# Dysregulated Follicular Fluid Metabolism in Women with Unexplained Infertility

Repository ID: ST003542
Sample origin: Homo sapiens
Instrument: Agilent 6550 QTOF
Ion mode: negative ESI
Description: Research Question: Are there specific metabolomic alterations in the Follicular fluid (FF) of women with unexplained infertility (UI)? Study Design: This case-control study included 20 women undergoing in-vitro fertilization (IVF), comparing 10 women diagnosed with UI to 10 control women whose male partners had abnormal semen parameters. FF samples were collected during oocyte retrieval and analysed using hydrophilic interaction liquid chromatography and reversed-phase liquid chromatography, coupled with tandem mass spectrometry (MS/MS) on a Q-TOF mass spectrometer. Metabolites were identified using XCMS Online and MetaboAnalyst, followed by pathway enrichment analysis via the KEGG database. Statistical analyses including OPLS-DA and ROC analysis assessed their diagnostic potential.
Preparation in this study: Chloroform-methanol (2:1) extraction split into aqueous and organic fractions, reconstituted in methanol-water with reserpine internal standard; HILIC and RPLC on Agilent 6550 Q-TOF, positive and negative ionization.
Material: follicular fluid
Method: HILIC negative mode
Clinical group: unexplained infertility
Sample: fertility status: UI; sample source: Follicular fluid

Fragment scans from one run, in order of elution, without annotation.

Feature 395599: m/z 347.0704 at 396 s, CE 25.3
dominant:
101.0220, 113.0211, 131.0298
major:
113.0361, 114.0270, 129.0155, 143.0341, 143.0477, 149.0368, 151.0584, 153.0173, 173.1365, 248.9679
minor:
102.0260, 112.0386, 124.0366, 142.0322, 165.0157, 174.0552, 192.9877, 222.1049, 230.0828

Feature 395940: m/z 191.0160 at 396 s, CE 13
dominant:
191.0141
major:
101.0214, 112.9847, 158.8328, 175.0349
minor:
103.0247, 106.0112, 108.0394, 111.0092, 113.0211, 115.0363, 120.0531, 129.0120, 130.0106
trace:
147.0048, 174.0692

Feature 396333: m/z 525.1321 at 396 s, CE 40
dominant:
147.0419
minor:
101.0200, 113.0211, 119.0065, 119.0302, 123.0358, 124.9795, 147.0050, 148.0473, 164.0421, 179.0285, 215.0435, 224.0757, 236.0741, 274.1146, 311.2379, 367.2211, 382.0842, 462.2621
trace:
111.0420, 232.9654, 238.0005

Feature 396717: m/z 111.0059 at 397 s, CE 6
dominant:
111.0057

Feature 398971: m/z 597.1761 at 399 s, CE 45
dominant:
357.0931
major:
123.0419, 125.0221, 167.0316, 197.0424, 209.0406, 239.0530, 315.0810, 345.0928, 387.1026
minor:
139.0368, 165.0531, 189.0486, 191.0309, 210.0456, 251.0515, 263.0510, 281.0589, 327.0800, 358.0956, 369.0897, 388.1071

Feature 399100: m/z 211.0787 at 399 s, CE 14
dominant:
101.0209, 211.0777
major:
113.0217, 123.0062, 131.0317, 149.0428
minor:
102.0093, 115.0363, 121.0471, 133.0495, 193.0653
trace:
125.0173

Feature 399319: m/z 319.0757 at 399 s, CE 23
dominant:
110.0215, 138.0478, 154.0575, 169.0071, 174.0230, 182.9834, 205.0706, 207.0639
major:
153.0134, 159.0455, 161.9131, 182.0414, 190.0233, 229.0346, 257.1084, 258.1714
minor:
141.0504, 174.0690, 295.8836

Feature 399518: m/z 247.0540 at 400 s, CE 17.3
dominant:
211.0791
major:
101.0223
minor:
100.0076, 102.0233, 111.0068, 112.0165, 113.0236, 114.9993, 119.0327, 125.0056, 131.0340, 173.0094, 175.0580, 185.9949, 193.0704
trace:
115.0208

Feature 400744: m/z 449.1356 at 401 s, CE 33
dominant:
117.9716, 122.9754, 129.0160, 133.0422, 161.0414, 287.0393
major:
101.0235, 110.0462, 110.0572, 115.0199, 115.0363, 136.1104, 141.0466, 159.0282, 163.0564, 177.0738, 244.9949, 271.0373, 275.0430, 285.9777, 295.0366, 391.0022

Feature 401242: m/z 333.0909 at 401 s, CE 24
dominant:
129.0166
minor:
111.0060, 130.0187, 159.0250, 177.0364, 195.0446
trace:
115.0008, 181.0636

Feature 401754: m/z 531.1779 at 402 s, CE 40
dominant:
113.0215
major:
101.0216, 130.0837, 159.9787, 177.0493, 189.0452, 195.1279, 196.9896, 206.0559, 238.9719, 259.0610, 291.0818, 309.1043, 351.0966, 370.1158, 381.1152, 382.0947
minor:
168.0262, 191.0341, 227.9964, 325.1617, 472.0001

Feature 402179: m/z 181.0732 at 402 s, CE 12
dominant:
181.0734
major:
124.0150
minor:
119.0276, 120.0493, 139.1013, 163.9975, 165.0340, 166.0473
trace:
101.0130, 111.0765, 124.9317, 136.0132, 137.0313, 139.0350, 146.9541, 151.0000, 151.0214, 154.0641, 166.9986, 167.9990

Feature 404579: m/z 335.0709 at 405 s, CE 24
dominant:
129.0168
major:
151.0567
minor:
101.0201, 113.0242, 116.9941, 119.0478, 120.0509, 130.0188, 134.0515, 141.0173, 159.0242, 160.0251, 163.0358, 175.0350, 177.0362, 181.0703, 195.0476, 208.9091, 210.1831, 220.1316, 231.0012, 316.9761

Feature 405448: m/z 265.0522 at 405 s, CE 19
dominant:
111.0059
minor:
112.0092
trace:
265.0514

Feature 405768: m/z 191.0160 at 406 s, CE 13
dominant:
191.0136
major:
101.0212, 104.9927, 158.8403, 163.0151, 175.0390, 178.0196
minor:
100.0112, 112.9859, 122.0413, 150.0988, 158.8085, 164.9837, 173.0094

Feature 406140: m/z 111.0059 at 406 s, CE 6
dominant:
111.0059

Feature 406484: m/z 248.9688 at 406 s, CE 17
dominant:
248.9684
trace:
101.0209, 106.9778, 113.0053, 114.0265, 136.0400, 149.9962, 165.0975, 166.9910, 179.8600, 211.0674

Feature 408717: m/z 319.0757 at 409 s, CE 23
dominant:
256.0219, 287.1786
major:
301.9960
minor:
172.9994

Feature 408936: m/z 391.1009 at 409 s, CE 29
dominant:
125.0093, 129.0165, 150.0313, 163.0580, 174.0111, 175.0182, 181.0705, 242.9828, 306.0314
major:
119.0297, 120.0379, 125.0835, 131.0290, 139.0371, 159.0254, 176.0222, 181.0890, 191.0151, 202.9806, 205.0518, 259.0326, 308.0952

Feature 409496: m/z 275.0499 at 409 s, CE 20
dominant:
101.0201, 241.0894
major:
102.0263, 113.0183, 119.0315, 121.0541, 123.0397, 149.0300, 149.0426, 159.0457, 223.0750
minor:
109.0260, 116.0694, 119.0481, 125.0213, 149.1275, 150.0431, 151.0196, 179.0527, 193.0409, 241.0649, 256.9699

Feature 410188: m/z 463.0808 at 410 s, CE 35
dominant:
129.0158, 300.0233
major:
301.0318
minor:
111.0056, 112.0082, 113.0212, 114.9990, 119.0141, 130.0157, 134.9408, 145.0098, 151.0000, 173.0072, 178.9945, 188.0377, 235.0436, 245.0458, 253.0887, 255.0237, 270.9993, 271.0178, 272.0221

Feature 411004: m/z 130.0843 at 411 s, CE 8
dominant:
130.0832
major:
125.4525
minor:
109.3315

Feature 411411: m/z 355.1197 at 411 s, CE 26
dominant:
101.0207, 113.0191
major:
119.0140, 131.0306, 135.0289, 143.0761, 173.0074, 193.0462, 290.9812
minor:
102.0206, 115.0027, 119.0290, 125.0056, 135.0126, 143.0257, 147.0217, 151.0000, 168.0708, 178.9912, 191.0530, 204.9864, 230.9976

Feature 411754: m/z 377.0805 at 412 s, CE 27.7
dominant:
101.0215, 113.0215
major:
112.0386, 119.0324, 142.0482, 161.0427, 179.0523
minor:
102.9998, 121.0358, 124.0363, 130.0480, 130.0636, 131.0338, 132.0477, 136.0469, 151.0131, 154.0466, 160.0585, 259.0119
trace:
129.0175, 142.0280, 143.0361

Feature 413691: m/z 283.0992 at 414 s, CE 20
dominant:
101.0243, 113.0215
major:
113.0094, 119.0273, 120.0371, 151.0019, 179.0510, 193.0072, 195.0685, 199.0325, 201.0117, 217.0429, 225.0472, 239.0526, 242.9825, 265.0477
minor:
102.0233, 133.0254, 136.9989, 169.0044, 240.1306, 267.1895

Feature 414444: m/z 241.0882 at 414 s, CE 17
dominant:
101.0200, 241.0889
major:
115.0291, 119.0330, 124.0134
minor:
104.9888, 107.0209, 109.0234, 111.0420, 113.0209, 121.0194, 121.0509, 123.0049, 146.9710, 149.0255, 151.0385, 156.9915, 169.0033, 169.0840, 197.1108, 221.0622
trace:
161.0412

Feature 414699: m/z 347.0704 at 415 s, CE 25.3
dominant:
101.0206, 248.9701
major:
113.0223, 131.0289, 149.0422, 186.9792, 191.0515, 313.1068
minor:
118.0228, 118.9952, 119.0251, 150.0090, 161.0281, 167.0437, 175.0120, 218.9761, 234.0668, 237.9771, 248.9460, 253.0887, 258.0371, 290.9815

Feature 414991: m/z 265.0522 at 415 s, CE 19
dominant:
111.0060
minor:
112.0085

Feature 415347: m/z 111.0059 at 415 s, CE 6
dominant:
111.0055

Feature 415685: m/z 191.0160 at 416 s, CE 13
dominant:
191.0156
major:
148.0579, 158.8412
minor:
111.0017, 175.0396, 176.0445, 179.0240

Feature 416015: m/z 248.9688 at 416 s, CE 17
dominant:
248.9681
minor:
119.0102
trace:
101.0171, 121.0318, 144.0059, 151.0253, 161.0942, 202.9961, 206.9814

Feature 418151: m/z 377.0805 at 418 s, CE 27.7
dominant:
101.0210
major:
113.0207, 119.0326
minor:
119.0067, 120.0341, 124.0272, 144.0383, 161.0416, 179.0521, 215.0315, 221.0574, 341.1031, 342.1103

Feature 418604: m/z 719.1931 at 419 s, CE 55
dominant:
113.0219, 179.0556, 341.1025
major:
119.0334
minor:
101.0209, 143.0242, 161.0415, 171.0062, 172.9877, 174.7910, 195.0247, 196.0374, 204.9760, 261.9796, 269.0434, 304.9785, 316.9575, 317.0132, 342.1027, 369.0918, 377.0727, 407.1094

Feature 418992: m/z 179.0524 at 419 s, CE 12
dominant:
117.0148, 141.0123, 161.0412, 165.0397
major:
132.8889, 136.0830, 164.0064, 167.0616
minor:
107.0089, 126.0238, 133.1057, 154.0611, 160.9705

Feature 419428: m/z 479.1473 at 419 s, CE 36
dominant:
115.0374, 131.0345
major:
101.0201, 103.0355, 113.0289, 119.0331, 132.0325, 143.0332, 163.0401, 165.0490, 178.9964, 205.0456, 265.0140, 271.1308, 285.0421, 302.9944
minor:
135.0583, 138.9987, 163.0582, 225.9427, 238.0470, 242.9825

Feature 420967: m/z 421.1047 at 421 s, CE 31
dominant:
191.0155
major:
115.0010, 115.0253, 116.0429, 119.0319, 125.0212, 129.0122, 139.0016, 157.0230, 187.0362, 206.0506, 241.0109
minor:
109.0610, 130.9892, 145.0273, 161.0235, 169.0287, 197.0088, 211.0749, 272.9732, 372.9682, 386.0949

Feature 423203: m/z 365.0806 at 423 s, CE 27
dominant:
129.0164
minor:
130.0192, 159.0266, 177.0358, 195.0486
trace:
100.0111, 111.0054, 113.0215, 152.0591, 181.0686

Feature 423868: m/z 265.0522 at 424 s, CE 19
dominant:
111.0060
minor:
112.0084
trace:
154.9971

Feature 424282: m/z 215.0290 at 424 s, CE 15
dominant:
145.0818, 155.9835, 179.0564
major:
125.0601
minor:
177.0400

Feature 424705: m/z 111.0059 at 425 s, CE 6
dominant:
111.0061

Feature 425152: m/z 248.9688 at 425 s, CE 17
dominant:
248.9685
minor:
123.0361, 166.0820
trace:
109.0623, 129.0717, 135.0248, 138.9780, 139.9737, 146.0208, 164.0465, 165.0112, 178.0567, 187.0363, 191.0335, 193.0134, 202.0354, 206.1248, 208.0333, 208.0646, 209.0368, 220.9901, 228.9857

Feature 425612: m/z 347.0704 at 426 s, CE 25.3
dominant:
101.0201, 119.0320, 313.1075
major:
113.0215, 151.0562, 179.0530, 248.9645
minor:
102.0252, 125.0213, 128.0370, 131.0324, 136.0341, 145.0258, 163.0583, 175.0628, 241.9900, 245.0270, 248.9394, 259.9311, 268.9806, 308.9928, 314.1165

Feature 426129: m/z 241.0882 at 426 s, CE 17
dominant:
124.0147
major:
101.0199, 117.0398, 119.0252, 123.0042, 125.0192, 126.0512, 151.0349, 153.0173, 169.0096, 195.0202, 198.0705, 241.0920
minor:
109.0368, 111.0054, 144.0260, 154.0254, 154.9883, 158.0023, 198.0855, 201.0554, 222.0129

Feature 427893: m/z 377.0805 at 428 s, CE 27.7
dominant:
101.0210
major:
113.0221, 119.0329, 179.0525
minor:
102.0203, 105.0311, 107.0335, 125.0173, 131.0300, 131.0519, 143.0340, 149.0425, 151.0300, 161.0412, 221.0624, 229.0001
trace:
120.0340, 142.9924, 180.0560, 213.0754, 222.0525, 263.0820

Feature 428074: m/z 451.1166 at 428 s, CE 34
dominant:
101.0210, 253.0895
major:
108.8980, 110.8970, 113.0215, 115.0364, 247.0922
minor:
119.0328, 123.0435, 125.0223, 126.9952, 141.0418, 143.0308, 145.0357, 154.9796, 161.0443, 163.0429, 170.9727, 179.0518, 191.0048, 272.9973, 412.0288

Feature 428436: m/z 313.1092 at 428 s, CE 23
dominant:
113.0216, 116.0692
major:
101.0220
minor:
119.0330, 151.0302, 151.0566, 153.0177, 161.0031, 179.0561, 188.0983, 243.0368
trace:
133.0495, 134.0273, 162.0112, 270.0193

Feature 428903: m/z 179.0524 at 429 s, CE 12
dominant:
104.9886, 138.0520, 165.0372
major:
101.0200, 106.0015, 109.0149, 113.0211, 117.0132, 118.0236, 120.0505, 140.0511, 179.0518

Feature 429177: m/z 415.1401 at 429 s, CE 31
dominant:
101.0209
major:
113.0211, 329.0883
minor:
102.0267, 119.0288, 131.0330, 161.0433, 179.0442, 232.0686, 253.0896, 255.0927, 258.0875, 329.0477, 343.0443, 391.7875
trace:
125.0212, 143.0304, 255.0256, 302.0542, 325.0047, 328.3780, 330.0787

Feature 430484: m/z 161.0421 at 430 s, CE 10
dominant:
100.0094, 118.0244
minor:
119.0112, 133.0261

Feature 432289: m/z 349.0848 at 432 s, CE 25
dominant:
119.0291, 313.1063
major:
102.0269, 149.0397, 152.0562, 161.0370, 163.0625, 179.0533, 243.0097, 314.1062
minor:
153.0011, 313.3600

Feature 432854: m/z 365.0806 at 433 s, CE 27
dominant:
129.0166
major:
177.0364
minor:
101.0083, 101.0212, 111.0051, 112.0029, 113.0188, 115.0202, 117.0166, 127.0099, 130.0226, 131.0250, 151.0580, 157.0108, 157.0321, 158.9974, 159.0242, 181.0648, 182.0697, 202.0478, 204.0360, 273.9936

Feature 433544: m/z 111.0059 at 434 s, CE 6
dominant:
110.9907, 111.0063

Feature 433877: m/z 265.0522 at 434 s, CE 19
dominant:
111.0058
minor:
112.0094

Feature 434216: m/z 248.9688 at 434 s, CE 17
dominant:
248.9680
trace:
120.0379, 123.0359, 125.0214, 137.0587, 147.0050, 148.0049, 168.9798, 170.0348, 173.0017, 183.2225, 208.0952, 209.0380, 231.0861, 235.9831

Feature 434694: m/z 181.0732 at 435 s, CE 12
dominant:
181.0728
major:
124.0132
minor:
135.9845, 165.0384
trace:
106.0040, 112.0386, 141.0504, 167.0432, 168.0619

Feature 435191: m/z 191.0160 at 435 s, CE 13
dominant:
103.0006, 175.0392
major:
101.0151, 103.0359, 112.0128, 122.0262, 137.0193, 158.8438, 191.0177
minor:
121.0165, 129.0091, 144.1159, 147.0097, 147.0385, 173.0053

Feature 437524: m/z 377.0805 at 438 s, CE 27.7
dominant:
101.0214, 179.0520
major:
113.0197, 119.0320, 149.0383, 222.0671
minor:
102.0234, 103.0282, 111.0357, 124.0115, 129.0160, 130.0430, 162.0281, 181.0423, 181.0562, 221.0616
trace:
161.0449

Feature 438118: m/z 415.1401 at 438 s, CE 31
dominant:
101.0209, 113.0215
major:
253.0859, 329.0850, 330.0855
minor:
107.0103, 109.0369, 111.0764, 119.0290, 127.0382, 143.0311, 161.0412, 162.0414, 163.9933, 169.0073, 176.0408, 204.0994, 239.0867, 245.0661, 328.0941, 356.9774, 386.0907

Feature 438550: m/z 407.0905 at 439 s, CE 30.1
dominant:
101.0213, 119.0319
major:
113.0211, 136.0154, 179.0389
minor:
102.0267, 122.0199, 125.0212, 129.0607, 131.0251, 143.0310, 144.0227, 161.0378, 163.0560, 165.0337, 179.0538, 195.0587, 221.0524, 249.0171, 289.0432, 375.1038, 394.0019

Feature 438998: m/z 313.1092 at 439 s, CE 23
dominant:
116.0690
major:
109.0235
minor:
101.0237, 124.0163, 130.0266, 133.0249, 134.9923, 146.0012, 149.0088, 149.0427, 150.0517, 151.0589, 153.0176, 167.0234, 188.0901, 195.0636, 197.9880, 244.9677, 266.9843, 270.0373, 278.0308, 291.2746

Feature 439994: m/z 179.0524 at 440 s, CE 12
dominant:
101.0205, 165.0425, 166.0503
major:
124.0154, 128.9943, 140.0473, 152.9919, 154.0410, 161.0057

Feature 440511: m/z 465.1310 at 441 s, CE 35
dominant:
124.0136, 129.0188, 129.0351
major:
101.0209, 102.9964, 105.0171, 114.0265, 120.0162, 122.0336, 140.9925, 141.0173, 153.0135, 159.0282, 166.0025, 179.0329, 182.0503, 207.0247, 257.0536, 302.0242, 320.9823, 422.0970, 462.9828

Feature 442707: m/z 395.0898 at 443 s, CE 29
dominant:
129.0159, 181.0690
minor:
101.0219, 119.0322, 130.0189, 131.0299, 159.0291, 177.0377, 182.0685, 195.0475
trace:
113.0217, 141.0139, 159.0915, 163.0578, 178.9904
